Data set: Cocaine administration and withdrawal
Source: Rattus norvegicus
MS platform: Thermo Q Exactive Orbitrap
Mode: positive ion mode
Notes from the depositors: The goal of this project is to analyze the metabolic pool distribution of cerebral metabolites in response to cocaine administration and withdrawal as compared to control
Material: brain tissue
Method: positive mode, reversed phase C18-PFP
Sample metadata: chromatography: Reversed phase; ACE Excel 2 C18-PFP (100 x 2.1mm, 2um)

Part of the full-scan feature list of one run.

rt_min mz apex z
5.94 367.5 3.2e4 -
5.95 198.2 8.1e4 -
5.95 164.9 5.5e4 -
5.95 114.2 5.3e4 -
5.95 365.4 4.2e4 1
5.95 384.2 3.7e4 -
5.96 200.9 9.9e4 -
5.96 145.2 7.9e4 -
5.96 181.0 7.6e4 -
5.96 882.3 6.3e4 1
5.96 288.5 5.5e4 -
5.96 282.4 3.2e4 -
5.96 774.8 3.1e4 -
5.97 452.7 4.4e4 -
5.97 409.6 8.6e4 -
5.97 827.9 5.9e4 1
5.97 879.9 4.3e4 -
5.97 408.6 4.2e4 -
5.97 848.5 3.3e4 -
5.97 529.5 3.2e4 -
5.97 888.1 3.1e4 -
5.98 185.1 1.4e5 -
5.98 153.2 1.3e5 -
5.98 818.9 9.8e4 -
5.98 440.1 4.9e4 -
5.98 673.8 4.7e4 -
5.98 459.3 4.4e4 1
5.98 681.8 4.0e4 -
5.98 864.9 3.2e4 -
5.99 603.6 1.3e5 1
5.99 819.4 1.2e5 -
5.99 453.4 8.6e4 -
5.99 727.5 6.0e4 1
5.99 800.0 6.0e4 1
5.99 816.5 5.9e4 -
5.99 881.8 5.5e4 -
5.99 890.9 5.3e4 -
5.99 611.6 5.2e4 -
5.99 687.4 5.0e4 -
5.99 510.2 4.3e4 -
5.99 712.1 4.1e4 -
5.99 947.1 3.9e4 -
5.99 886.7 3.7e4 -
5.99 997.4 3.5e4 -
5.99 511.4 3.3e4 -
5.99 828.5 3.3e4 -
5.99 485.2 3.2e4 -
6.00 426.3 1.4e5 -
6.00 826.3 8.8e4 -
6.00 618.9 8.4e4 -
6.00 896.5 7.7e4 -
6.00 439.6 7.1e4 -
6.00 818.3 7.1e4 -
6.00 817.7 6.5e4 -
6.00 428.7 5.4e4 1
6.00 898.9 4.3e4 1
6.00 898.3 4.1e4 -
6.00 422.3 3.8e4 -
6.00 399.2 3.7e4 -
6.00 900.7 3.7e4 -
6.00 731.6 3.0e4 -
6.00 505.3 1.3e5 -
6.00 507.3 1.1e5 -
6.00 506.3 7.8e4 -
6.00 508.3 6.3e4 -
6.00 496.1 6.1e4 -
6.00 494.8 5.7e4 -
6.00 530.0 4.7e4 -
6.00 534.1 4.5e4 -
6.00 694.0 4.1e4 1
6.00 509.3 3.7e4 -
6.01 362.2 5.9e4 -
6.01 528.6 4.1e4 -
6.01 533.2 3.6e4 -
6.01 398.1 3.5e4 -
6.01 756.6 3.3e4 -
6.01 400.7 3.1e4 -
6.02 546.6 5.5e4 -
6.02 482.2 4.8e4 -
6.02 595.4 3.8e4 -
6.02 390.9 1.4e5 -
6.02 392.8 9.9e4 -
6.02 548.6 7.0e4 1
6.02 544.4 5.5e4 1
6.02 281.9 5.3e4 -
6.02 550.3 4.2e4 -
6.02 385.0 4.1e4 -
6.02 552.6 3.7e4 -
6.02 370.5 3.6e4 -
6.02 740.4 3.4e4 -
6.02 537.6 3.4e4 -
6.02 377.0 3.4e4 -
6.02 318.6 3.4e4 -
6.02 425.7 3.3e4 -
6.02 316.6 3.3e4 -
6.02 532.0 3.3e4 -
6.02 538.3 3.1e4 -
6.03 174.3 1.3e5 -
6.03 313.1 6.9e4 -
6.03 437.8 3.2e4 -
6.03 302.9 3.1e4 -
6.03 268.7 1.3e5 -
6.03 251.1 8.8e4 -
6.03 287.8 8.1e4 -
6.03 334.8 8.0e4 1
6.03 274.1 6.6e4 -
6.03 268.1 5.7e4 -
6.03 426.6 5.5e4 -
6.03 300.9 5.5e4 -
6.03 536.4 4.9e4 -
6.03 273.0 4.3e4 -
6.03 547.6 4.1e4 -
6.03 254.2 3.9e4 -
6.03 237.1 3.7e4 -
6.03 380.9 3.6e4 -
6.03 320.6 3.6e4 -
6.03 713.5 3.4e4 -
6.03 229.0 3.4e4 -
6.03 524.4 3.2e4 -
6.03 354.6 3.2e4 -
6.03 218.4 3.1e4 -
6.03 576.3 3.1e4 -
6.03 260.1 3.1e4 -
6.04 262.7 1.5e5 -
6.04 274.7 9.5e4 1
6.04 314.7 8.9e4 1
6.04 203.1 7.3e4 -
6.04 242.8 7.3e4 -
6.04 300.2 5.7e4 -
6.04 271.0 4.5e4 -
6.04 286.9 4.0e4 -
6.04 256.1 3.9e4 -
6.04 424.5 3.8e4 -
6.04 260.9 3.7e4 -
6.04 566.0 3.3e4 -
6.04 230.2 3.2e4 -
6.04 322.5 3.1e4 -
6.05 203.8 1.1e5 -
6.05 689.4 5.2e4 -
6.05 602.3 4.2e4 -
6.05 611.3 4.1e4 -
6.05 249.0 3.8e4 -
6.05 592.3 3.2e4 -
6.05 96.1 5.2e4 -
6.05 383.0 3.9e4 -
6.05 290.1 3.6e4 -
6.05 232.1 3.0e4 -
6.07 410.3 4.1e4 -
6.07 242.4 3.2e4 -
6.08 714.2 6.7e4 -
6.08 766.5 4.5e4 -
6.08 145.2 1.3e5 -
6.08 200.1 6.0e4 -
6.09 641.1 4.1e4 -
6.10 321.2 4.7e4 -
6.11 596.3 3.4e4 -
6.11 715.2 3.3e4 -
6.12 223.9 6.6e4 -
6.12 414.0 5.5e4 -
6.12 436.1 5.4e4 -
6.12 591.3 4.1e4 -
6.12 406.1 3.8e4 -
6.12 104.3 3.5e4 -
6.12 727.0 3.1e4 -
6.13 663.2 9.0e4 -
6.13 414.9 7.9e4 1
6.13 654.5 7.0e4 -
6.13 639.6 6.6e4 -
6.13 369.4 6.1e4 -
6.13 489.3 5.1e4 -
6.13 668.2 5.0e4 1
6.13 406.9 4.8e4 -
6.13 890.8 4.3e4 -
6.13 687.4 4.2e4 -
6.13 732.6 4.0e4 -
6.13 642.2 3.9e4 1
6.13 506.9 3.7e4 -
6.13 299.1 3.4e4 -
6.13 424.1 3.4e4 -
6.13 433.4 3.3e4 -
6.13 865.2 3.2e4 1
6.13 437.5 3.2e4 -
6.14 393.2 1.5e5 1
6.14 410.9 1.5e5 -
6.14 690.1 1.4e5 1
6.14 666.2 1.2e5 1
6.14 412.9 9.9e4 -
6.14 688.8 9.4e4 -
6.14 692.3 7.4e4 -
6.14 713.9 7.3e4 -
6.14 665.3 7.1e4 -
6.14 693.3 6.7e4 -
6.14 695.1 6.1e4 -
6.14 655.6 6.1e4 -
6.14 694.1 5.4e4 -
6.14 645.2 5.3e4 -
6.14 952.7 5.3e4 -
6.14 376.1 4.6e4 -
6.14 658.2 4.3e4 -
6.14 965.7 4.2e4 1
6.14 864.5 4.2e4 -
6.14 407.5 4.1e4 -
6.14 904.4 4.0e4 -
6.14 685.4 3.9e4 -
6.14 892.4 3.7e4 1
6.14 732.1 3.7e4 -
6.14 652.5 3.6e4 -
6.14 716.2 3.5e4 1
6.14 312.4 3.4e4 -
6.14 951.5 3.4e4 -
6.14 613.8 3.3e4 -
6.14 703.5 3.2e4 -
6.14 684.3 3.1e4 -
6.14 943.4 3.1e4 -
6.14 435.3 3.1e4 -
6.14 404.8 8.9e4 -
6.14 654.2 6.8e4 -
6.14 727.6 5.6e4 -
6.14 607.6 5.6e4 -
6.14 402.9 5.2e4 -
6.14 402.2 5.0e4 -
6.14 686.4 4.0e4 -
6.14 653.4 3.7e4 -
6.14 682.3 3.6e4 -
6.14 919.7 3.6e4 -
6.14 408.7 3.6e4 -
6.14 388.1 3.3e4 -
6.14 697.2 3.2e4 -
6.15 698.1 1.1e5 1
6.15 714.2 6.0e4 -
6.15 520.4 4.7e4 1
6.15 906.6 3.5e4 1
6.16 640.0 6.5e4 -
6.16 843.4 4.7e4 1
6.16 931.5 3.6e4 -
6.16 621.5 3.4e4 -
6.16 905.5 3.2e4 -
6.16 355.1 9.9e4 1
6.16 689.4 5.0e4 -
6.16 927.9 4.6e4 1
6.16 904.8 3.2e4 -
6.17 927.5 3.9e4 1
6.18 288.5 1.1e5 -
6.18 609.4 8.5e4 -
6.18 610.3 7.6e4 -
6.18 419.1 5.3e4 -
6.18 606.4 5.1e4 -
6.18 766.4 5.0e4 -
6.18 398.9 4.0e4 -
6.18 882.0 3.2e4 -
6.19 605.5 3.8e4 -
6.19 903.7 3.5e4 -
6.19 397.2 3.4e4 -
6.19 842.4 4.7e4 -
6.19 598.2 3.3e4 -
6.20 314.3 8.2e4 -
6.20 101.2 7.5e4 -
6.20 300.0 6.8e4 -
6.20 364.2 4.5e4 -
6.21 423.1 4.1e4 -
6.21 767.4 3.3e4 1
6.22 254.8 7.1e4 -
6.22 234.0 4.6e4 -
6.22 141.2 8.8e4 -
6.22 484.1 8.5e4 1
6.22 282.0 7.7e4 -
6.22 700.2 5.1e4 1
6.22 483.0 3.1e4 -
6.23 288.1 6.6e4 -
6.23 281.1 4.2e4 -
6.24 155.1 1.1e5 -
6.24 299.5 3.6e4 -
6.25 252.1 3.1e4 -
6.25 297.2 6.4e4 -
6.25 204.1 6.0e4 -
6.25 320.7 4.6e4 -
6.25 266.0 4.3e4 -
6.25 218.2 3.7e4 -
6.25 267.0 3.6e4 -
6.25 285.0 3.5e4 -
6.25 192.1 3.5e4 -
6.25 253.0 3.3e4 -
6.25 239.1 3.1e4 -
6.25 905.1 3.1e4 -
6.25 276.9 3.1e4 -
6.26 318.7 7.5e4 1
6.26 288.9 5.6e4 -
6.26 279.0 5.3e4 -
6.26 261.0 3.1e4 -
6.27 175.0 1.4e5 -
6.27 208.7 1.3e5 -
6.27 202.0 5.8e4 -
6.27 286.8 4.2e4 -
6.27 304.0 3.8e4 -
6.27 291.0 3.2e4 -
6.27 254.1 3.2e4 -
6.27 322.7 3.1e4 -
6.27 563.3 3.0e4 -
6.28 174.1 8.5e4 -
6.28 105.0 5.1e4 -
6.28 329.2 4.5e4 -
6.28 286.1 4.5e4 -
6.28 219.0 4.0e4 -
6.28 388.9 3.9e4 -
6.28 398.9 3.7e4 -
6.28 416.4 3.7e4 -
6.28 310.9 3.5e4 -
6.28 326.3 3.4e4 -
6.28 225.0 3.4e4 -
6.28 302.8 3.3e4 -
6.28 338.8 3.2e4 -
6.28 264.1 3.1e4 -
6.28 594.7 3.1e4 -
6.28 212.1 1.2e5 -
6.28 172.2 1.0e5 -
6.28 90.3 8.6e4 -
6.28 300.8 6.8e4 1
6.28 223.0 4.4e4 -
6.28 217.0 4.2e4 -
6.28 306.9 4.0e4 -
6.28 220.0 3.7e4 -
6.29 95.5 7.8e4 -
6.29 123.2 4.0e4 -
6.29 297.9 3.7e4 -
6.29 280.0 3.5e4 -
6.29 221.2 3.2e4 -
6.30 295.0 1.0e5 -
6.30 295.9 7.8e4 -
6.30 308.9 3.9e4 -
6.30 440.4 3.1e4 -
6.30 299.9 3.1e4 -
6.31 193.2 5.7e4 -
6.31 191.0 3.6e4 -
6.33 329.8 3.6e4 -
6.34 194.0 1.3e5 -
6.35 98.0 4.2e4 -
6.39 221.9 6.4e4 -
6.45 210.9 6.2e4 -
6.52 95.5 3.7e4 -
6.74 96.2 4.1e4 -
